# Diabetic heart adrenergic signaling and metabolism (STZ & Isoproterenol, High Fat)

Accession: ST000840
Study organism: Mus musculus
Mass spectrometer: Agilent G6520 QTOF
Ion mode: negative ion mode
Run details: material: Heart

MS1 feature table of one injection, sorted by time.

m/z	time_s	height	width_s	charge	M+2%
280.905	1614	5.6e2	30	-	-
475.296	1615	1.0e3	8	-	-
311.911	1615	8.2e2	10	-	-
464.281	1615	7.1e2	7	-	-
223.031	1615	6.1e2	10	-	-
406.243	1616	7.8e2	11	-	-
253.021	1616	7.5e2	14	-	-
470.258	1616	6.6e2	35	-	-
1123.028	1616	6.6e2	8	-	-
589.428	1616	6.5e2	6	-	-
959.970	1617	1.2e3	18	-	-
111.002	1617	1.1e3	22	-	-
404.233	1617	8.1e2	48	-	-
315.253	1618	7.7e2	10	-	-
347.206	1618	7.4e2	9	-	-
185.154	1618	6.7e2	15	-	-
304.172	1618	6.7e2	41	-	-
791.394	1618	5.9e2	11	-	-
394.979	1619	1.0e3	9	-	-
316.883	1619	6.3e2	12	-	-
192.912	1619	5.7e2	14	-	-
350.864	1620	1.0e3	14	-	-
501.273	1620	9.8e2	8	-	-
445.287	1620	9.7e2	9	-	-
1010.007	1620	7.8e2	98	-	-
958.227	1620	7.0e2	10	-	-
1123.042	1620	6.3e2	4	-	-
984.458	1620	6.0e2	12	-	-
675.378	1620	5.8e2	6	-	-
414.258	1620	5.6e2	15	-	-
444.248	1621	8.7e2	11	-	-
321.077	1621	7.3e2	13	-	-
998.474	1622	9.3e2	5	-	-
423.044	1622	7.9e2	13	-	-
278.152	1622	7.1e2	6	-	-
619.350	1622	5.8e2	9	-	-
475.300	1623	9.5e2	48	-	-
592.333	1623	6.3e2	27	-	-
335.904	1624	1.1e3	65	-	-
299.822	1624	7.2e2	24	-	-
256.235	1624	6.8e2	12	-	-
230.918	1624	6.4e2	13	-	-
230.983	1624	6.4e2	6	-	-
247.050	1625	1.0e3	7	-	-
450.303	1625	8.1e2	13	-	-
98.954	1625	6.5e2	26	-	-
260.924	1626	9.2e2	13	-	-
146.030	1626	8.4e2	45	-	-
120.039	1626	7.2e2	23	-	-
330.917	1626	7.0e2	13	-	-
287.915	1627	1.2e3	7	-	-
418.252	1627	6.7e2	8	-	-
463.285	1628	1.0e3	31	-	-
330.922	1628	9.9e2	24	-	-
361.191	1628	6.6e2	28	-	-
523.100	1628	6.2e2	10	-	-
352.859	1629	6.8e2	12	-	-
335.186	1629	6.7e2	14	-	-
325.191	1629	6.5e2	14	-	-
529.284	1629	6.2e2	8	-	-
486.257	1629	6.0e2	19	-	-
213.186	1630	1.3e3	9	-	-
603.961	1630	1.2e3	295	-	-
383.068	1630	1.2e3	13	-	-
488.279	1630	8.4e2	14	-	-
347.092	1630	6.6e2	12	-	-
635.210	1630	6.0e2	12	1	-
594.966	1631	7.6e2	18	-	-
984.146	1631	7.4e2	15	-	-
385.065	1631	7.3e2	10	-	-
297.246	1631	6.7e2	15	-	-
360.129	1631	6.3e2	16	-	-
157.123	1631	6.1e2	30	-	-
350.860	1632	9.9e2	24	-	-
445.289	1632	7.4e2	7	-	-
313.909	1632	7.1e2	35	-	-
699.379	1633	8.2e2	15	-	-
290.904	1633	6.8e2	16	-	-
230.916	1633	6.1e2	36	-	-
444.982	1634	7.6e2	10	-	-
192.912	1634	6.2e2	11	-	-
462.285	1635	7.1e2	20	-	-
294.891	1635	6.6e2	15	-	-
271.104	1636	8.3e2	8	-	-
473.292	1636	8.2e2	17	-	-
448.273	1636	7.8e2	10	-	-
195.032	1636	6.7e2	38	-	-
418.249	1636	6.7e2	23	-	-
531.298	1636	6.0e2	11	-	-
580.969	1637	9.0e2	10	-	-
644.963	1637	7.3e2	6	-	-
607.379	1637	6.9e2	11	-	-
339.035	1637	6.2e2	11	-	-
1123.306	1637	6.2e2	6	-	-
463.118	1638	1.2e3	16	-	-
473.283	1638	1.1e3	17	-	-
353.202	1638	1.1e3	8	-	-
285.100	1638	1.0e3	12	-	-
360.122	1638	9.9e2	7	-	-
321.208	1638	7.3e2	7	-	-
397.226	1638	6.3e2	8	-	-
523.097	1638	6.0e2	9	-	-
289.907	1638	5.9e2	19	-	-
435.278	1639	9.6e2	27	-	-
338.898	1639	8.2e2	11	-	-
380.899	1639	7.3e2	11	-	-
581.073	1639	7.2e2	26	-	-
517.283	1639	6.7e2	29	-	-
445.273	1639	6.6e2	21	-	-
395.864	1639	6.1e2	5	-	-
789.990	1640	5.8e2	54	-	-
314.908	1641	8.0e2	14	-	-
463.276	1641	7.4e2	12	-	-
270.896	1641	7.3e2	24	-	-
171.136	1641	7.3e2	11	-	-
323.190	1641	6.3e2	10	-	-
330.976	1642	8.8e2	20	-	-
587.109	1642	7.6e2	21	-	-
539.146	1642	7.0e2	16	-	-
202.055	1642	5.8e2	25	-	-
569.097	1643	1.0e3	17	1	-
316.882	1643	7.4e2	17	-	-
459.306	1643	7.3e2	15	-	-
693.972	1644	7.7e2	47	-	-
617.359	1644	7.7e2	21	-	-
345.086	1644	6.2e2	13	-	-
156.948	1645	1.1e3	63	-	-
367.235	1645	7.6e2	12	-	-
593.133	1645	5.7e2	25	-	-
392.286	1645	5.6e2	7	-	-
289.913	1647	6.1e2	19	-	-
349.206	1648	1.0e3	7	-	-
271.103	1648	7.1e2	13	-	-
280.906	1648	6.5e2	5	-	-
499.290	1648	6.0e2	19	-	-
663.352	1648	6.0e2	17	-	-
302.928	1648	5.7e2	10	-	-
195.911	1649	1.2e3	9	-	-
287.913	1649	1.1e3	60	-	-
318.885	1649	7.8e2	76	-	-
268.901	1649	6.9e2	19	-	-
446.264	1649	5.8e2	13	-	-
580.962	1649	5.7e2	6	-	-
448.268	1650	6.4e2	7	-	-
309.176	1651	5.9e2	43	-	-
247.045	1652	1.1e3	18	-	-
425.263	1652	9.0e2	4	-	-
120.040	1652	8.8e2	15	-	-
599.321	1652	8.7e2	14	-	-
380.906	1652	6.9e2	11	-	-
588.957	1652	6.6e2	12	-	-
477.274	1652	6.1e2	12	-	-
253.021	1652	5.8e2	11	-	-
310.902	1653	1.2e3	44	-	-
381.232	1653	1.1e3	8	-	-
996.010	1653	6.6e2	111	-	-
635.353	1654	5.8e2	14	-	-
330.920	1655	9.2e2	15	-	-
284.269	1655	8.7e2	32	-	-
276.933	1655	7.6e2	23	-	-
209.937	1655	7.4e2	24	-	-
318.149	1655	7.2e2	24	-	-
280.903	1655	7.0e2	6	-	-
408.279	1655	6.8e2	26	-	-
249.040	1655	6.3e2	7	-	-
313.912	1655	6.2e2	10	-	-
350.862	1656	1.0e3	45	-	-
673.369	1656	7.5e2	30	-	-
449.290	1657	1.2e3	45	-	-
192.070	1657	8.5e2	9	-	-
513.299	1657	7.9e2	5	-	-
591.336	1657	6.9e2	34	-	-
351.220	1658	1.1e3	12	-	-
713.187	1658	8.6e2	35	-	-
515.276	1658	6.7e2	9	-	-
591.462	1658	6.6e2	44	-	-
307.192	1658	5.7e2	13	-	-
607.390	1659	7.3e2	7	-	-
302.931	1659	6.4e2	60	-	-
638.219	1660	5.9e2	9	-	-
233.046	1661	1.1e3	9	-	-
395.249	1661	9.2e2	7	-	-
617.350	1661	8.1e2	39	1	-
193.053	1661	5.6e2	15	-	-
321.208	1662	1.2e3	12	-	-
463.281	1662	6.6e2	12	-	-
271.102	1662	6.6e2	28	-	-
445.256	1662	5.8e2	6	-	-
268.900	1662	5.8e2	11	-	-
138.940	1663	6.3e2	48	-	-
439.273	1663	6.1e2	11	-	-
248.974	1664	1.1e3	51	-	-
442.139	1664	8.3e2	14	-	-
192.912	1664	7.3e2	38	-	-
601.243	1664	6.2e2	10	-	-
1010.004	1665	6.8e2	29	-	-
589.446	1665	6.5e2	26	-	-
338.898	1666	8.8e2	18	-	-
330.979	1666	8.1e2	26	-	-
434.294	1666	7.6e2	36	-	-
521.106	1666	6.4e2	11	-	-
325.027	1667	1.0e3	27	-	-
437.282	1667	9.3e2	8	-	-
314.905	1667	9.0e2	27	-	-
432.269	1667	8.4e2	13	-	-
146.029	1668	1.1e3	15	-	-
518.145	1668	8.2e2	9	-	-
365.230	1669	6.0e2	9	-	-
390.252	1669	5.8e2	7	-	-
613.899	1669	5.7e2	13	-	-
444.972	1669	5.6e2	18	-	-
233.044	1670	1.2e3	9	-	-
461.281	1670	1.2e3	15	-	-
275.108	1670	1.1e3	20	-	-
449.285	1670	8.8e2	14	-	-
202.055	1670	6.9e2	11	-	-
404.234	1670	6.8e2	30	-	-
488.282	1670	6.3e2	31	-	-
407.158	1670	6.1e2	11	-	-
273.884	1670	1.1e3	83	-	-
260.918	1670	1.0e3	11	-	-
268.903	1670	6.9e2	18	-	-
435.279	1670	6.5e2	31	-	-
197.961	1670	6.2e2	11	-	-
208.072	1671	9.7e2	50	-	-
177.040	1671	9.3e2	31	-	-
314.907	1671	8.9e2	29	-	-
473.284	1671	7.4e2	16	-	-
276.931	1671	5.9e2	8	-	-
479.302	1672	6.6e2	6	-	-
503.284	1673	6.8e2	18	-	-
313.908	1673	6.5e2	19	-	-
249.040	1673	6.4e2	17	-	-
480.974	1675	8.9e2	28	-	-
338.895	1675	7.6e2	14	-	-
577.136	1675	7.0e2	9	-	-
635.354	1675	6.5e2	15	-	-
515.280	1675	5.9e2	32	-	-
233.049	1676	9.7e2	15	-	-
430.980	1676	9.1e2	9	-	-
409.249	1676	6.1e2	21	-	-
463.278	1677	6.8e2	10	-	-
174.956	1678	1.2e3	58	-	-
408.279	1678	6.3e2	7	-	-
209.934	1679	6.9e2	30	-	-
242.964	1679	6.7e2	13	-	-
195.032	1679	6.5e2	26	-	-
345.083	1679	5.7e2	13	-	-
293.890	1679	5.6e2	19	-	-
422.235	1680	8.5e2	11	-	-
311.911	1680	6.4e2	26	-	-
269.245	1680	6.3e2	12	-	-
393.283	1680	6.2e2	14	-	-
1010.009	1680	5.8e2	8	-	-
259.921	1681	1.2e3	11	-	-
325.025	1681	1.2e3	30	-	-
693.972	1681	7.3e2	43	-	-
361.190	1681	7.0e2	18	-	-
448.267	1681	6.2e2	13	-	-
1159.990	1682	9.4e2	62	1	-
227.202	1683	1.2e3	107	-	-
311.169	1683	9.7e2	43	-	-
393.291	1683	5.7e2	15	-	-
432.263	1684	7.8e2	12	-	-
280.904	1684	6.3e2	17	-	-
330.975	1685	7.0e2	5	-	-
577.143	1685	6.8e2	6	-	-
380.975	1686	1.1e3	11	-	-
302.929	1686	6.4e2	33	-	-
991.952	1687	1.0e3	150	-	-
177.037	1687	9.3e2	7	-	-
310.903	1687	9.0e2	43	-	-
501.268	1687	6.6e2	38	-	-
298.915	1687	5.6e2	15	-	-
274.882	1688	1.2e3	130	-	-
350.860	1690	1.1e3	55	-	-
489.284	1690	8.5e2	28	-	-
260.920	1691	1.2e3	67	-	-
136.893	1691	1.1e3	102	-	-
285.098	1691	1.1e3	35	-	-
316.883	1691	8.5e2	19	-	-
209.933	1691	6.3e2	12	-	-
390.252	1692	7.1e2	17	-	-
116.074	1692	5.6e2	9	-	-
311.910	1693	8.1e2	19	-	-
330.293	1693	7.7e2	10	-	-
661.201	1693	6.1e2	34	-	-
214.913	1694	1.2e3	6	-	-
393.284	1694	7.4e2	14	-	-
177.897	1694	6.2e2	13	-	-
589.169	1694	5.7e2	31	-	-
432.265	1695	8.6e2	15	-	-
280.902	1695	6.7e2	11	-	-
270.892	1695	6.0e2	25	-	-
442.134	1696	7.5e2	44	-	-
197.808	1696	6.9e2	19	-	-
276.931	1696	6.3e2	18	-	-
699.494	1697	9.5e2	53	1	-
390.297	1697	7.8e2	7	-	-
350.864	1697	7.6e2	12	-	-
138.940	1697	6.4e2	32	-	-
330.296	1697	6.0e2	5	-	-
487.287	1698	9.7e2	7	-	-
443.140	1698	8.8e2	8	-	-
553.201	1698	8.1e2	13	-	-
369.245	1698	6.4e2	26	-	-
503.280	1698	6.2e2	34	-	-
435.283	1698	5.9e2	11	-	-
202.054	1698	5.7e2	26	-	-
447.276	1699	9.4e2	9	-	-
208.071	1699	8.4e2	18	-	-
230.917	1699	7.2e2	33	-	-
422.236	1699	7.0e2	16	-	-
473.282	1699	6.7e2	23	-	-
268.902	1699	5.8e2	37	-	-
285.102	1700	7.9e2	9	-	-
273.884	1701	1.0e3	66	-	-
639.209	1701	9.3e2	23	-	-
445.233	1701	7.5e2	5	-	-
136.894	1701	7.2e2	16	-	-
171.138	1701	6.8e2	31	-	-
440.872	1701	6.1e2	26	-	-
473.289	1701	5.7e2	20	-	-
333.269	1702	9.2e2	51	-	-
463.287	1702	6.0e2	18	-	-
380.906	1702	5.8e2	9	-	-
120.039	1703	9.9e2	7	-	-
519.111	1703	6.4e2	30	-	-
877.949	1703	6.0e2	67	-	-
603.966	1704	8.4e2	6	-	-
230.985	1704	6.8e2	15	-	-
693.979	1704	6.3e2	15	-	-
602.239	1705	7.9e2	26	-	-
393.288	1705	7.4e2	9	-	-
285.096	1706	8.0e2	6	-	-
302.930	1706	6.4e2	20	-	-
287.916	1707	7.4e2	13	-	-
120.036	1707	5.8e2	9	-	-
480.971	1708	7.5e2	41	-	-
241.219	1709	9.7e2	26	-	-
461.276	1710	7.0e2	27	-	-
449.286	1710	6.7e2	21	-	-
443.246	1710	6.2e2	18	-	-
330.920	1711	1.1e3	146	-	-
316.882	1711	8.8e2	22	-	-
313.256	1711	5.7e2	23	-	-
318.886	1712	7.4e2	22	-	-
358.885	1712	6.4e2	33	-	-
274.886	1714	9.8e2	8	-	-
711.941	1714	8.6e2	123	-	-
318.883	1714	7.0e2	7	-	-
393.294	1714	6.4e2	7	-	-
157.124	1715	7.3e2	40	-	-
208.070	1716	8.2e2	15	-	-
380.981	1717	7.4e2	12	-	-
110.999	1717	6.8e2	15	-	-
691.980	1717	6.4e2	40	-	-
289.064	1718	1.2e3	10	-	-
233.048	1719	1.2e3	8	-	-
335.904	1719	9.7e2	65	-	-
487.286	1720	8.7e2	17	-	-
443.138	1720	7.9e2	7	-	-
330.976	1720	7.4e2	11	-	-
325.024	1721	1.1e3	17	-	-
660.200	1721	8.3e2	29	-	-
871.628	1721	6.1e2	46	-	-
241.220	1722	1.0e3	14	-	-
314.907	1722	1.0e3	44	-	-
197.958	1722	6.5e2	47	-	-
473.282	1722	6.0e2	35	-	-
519.111	1722	5.8e2	12	-	-
302.930	1723	8.3e2	6	-	-
156.948	1723	8.1e2	25	-	-
380.977	1724	8.3e2	43	-	-
280.983	1724	7.4e2	65	-	-
138.942	1725	6.3e2	29	-	-
465.132	1726	9.6e2	10	-	-
310.905	1726	9.0e2	37	-	-
695.177	1726	6.2e2	53	-	-
465.305	1726	5.6e2	9	-	-
1122.019	1727	1.1e3	439	-	-
487.281	1727	8.7e2	35	-	-
248.974	1728	1.1e3	30	-	-
214.915	1728	1.1e3	36	-	-
233.046	1728	1.1e3	6	-	-
390.308	1728	8.5e2	29	-	-
318.149	1728	7.8e2	25	-	-
174.958	1728	7.2e2	7	-	-
249.036	1728	7.1e2	9	-	-
487.290	1728	6.2e2	11	-	-
171.136	1729	5.8e2	7	-	-
202.054	1729	5.7e2	25	-	-
449.293	1729	5.6e2	23	-	-
338.898	1730	6.3e2	21	-	-
247.051	1731	1.1e3	16	-	-
660.199	1731	1.0e3	13	-	-
789.546	1731	6.1e2	26	-	-
253.023	1731	5.8e2	9	-	-
503.282	1731	5.7e2	10	-	-
247.047	1732	1.2e3	10	-	-
